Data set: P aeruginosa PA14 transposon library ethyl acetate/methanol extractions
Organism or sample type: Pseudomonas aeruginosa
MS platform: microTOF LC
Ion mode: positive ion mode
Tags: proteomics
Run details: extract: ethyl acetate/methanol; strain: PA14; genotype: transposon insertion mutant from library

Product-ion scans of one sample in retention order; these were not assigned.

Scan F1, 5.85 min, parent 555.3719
> 40 %: 211.1282	357.1859	409.2907
10–40 %: 212.1347	239.1658	286.1792	328.1356	358.1909	385.2210	410.3000

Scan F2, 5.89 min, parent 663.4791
> 40 %: 495.2665
10–40 %: 383.1406	428.3901	439.1966	440.2229	496.2804	497.2833	551.3367	552.3303	607.3995

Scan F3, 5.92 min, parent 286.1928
> 40 %: 175.0625	186.0555
10–40 %: 146.0575	159.0667	174.0569	184.0803	187.0615	188.0744	189.0804	200.0791

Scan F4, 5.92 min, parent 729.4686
> 40 %: 315.1019	437.3233	583.3911	685.4311	686.4379
10–40 %: 169.0419	239.1590	438.3291	531.2789	687.4266

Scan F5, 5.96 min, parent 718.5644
> 40 %: 577.5147	578.5228
10–40 %: 97.0991	221.2254	239.2442	265.2485	282.2788	308.2915	363.3124	441.3105

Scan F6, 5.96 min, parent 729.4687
> 40 %: 685.4425	686.4458
10–40 %: 308.3195	315.1039	589.5309	687.4421
≤ 10 %: 191.0636	419.2451	438.3028	703.4446

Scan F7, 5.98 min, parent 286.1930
> 40 %: 175.0634	176.0653	186.0570
10–40 %: 146.0598	147.0696	159.0710	188.0685	189.0757	201.0676	214.9749

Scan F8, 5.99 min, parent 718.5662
> 40 %: 577.5168	578.5217
10–40 %: 109.1056	282.2754
≤ 10 %: 149.1299	177.1588	286.1792	340.3007	506.0000	612.4785

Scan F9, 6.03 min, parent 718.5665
> 40 %: 577.5193	578.5253
10–40 %: 95.0889	239.2397	282.2820	313.2744	510.4111	575.4919
≤ 10 %: 97.0990	363.2267

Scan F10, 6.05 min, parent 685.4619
> 40 %: 279.1706	379.2653	384.1344	440.2397	497.2772	595.3580
10–40 %: 608.4083

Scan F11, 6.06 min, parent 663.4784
> 40 %: 439.2036	495.2663	551.3224	607.3920
10–40 %: 307.1114	327.0840	383.1440	496.2654	497.2630	608.4009

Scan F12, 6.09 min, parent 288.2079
> 40 %: 175.0631	186.0564	286.1818
10–40 %: 118.0707	146.0635	147.0747	174.0524	183.0619	187.0596	188.0726
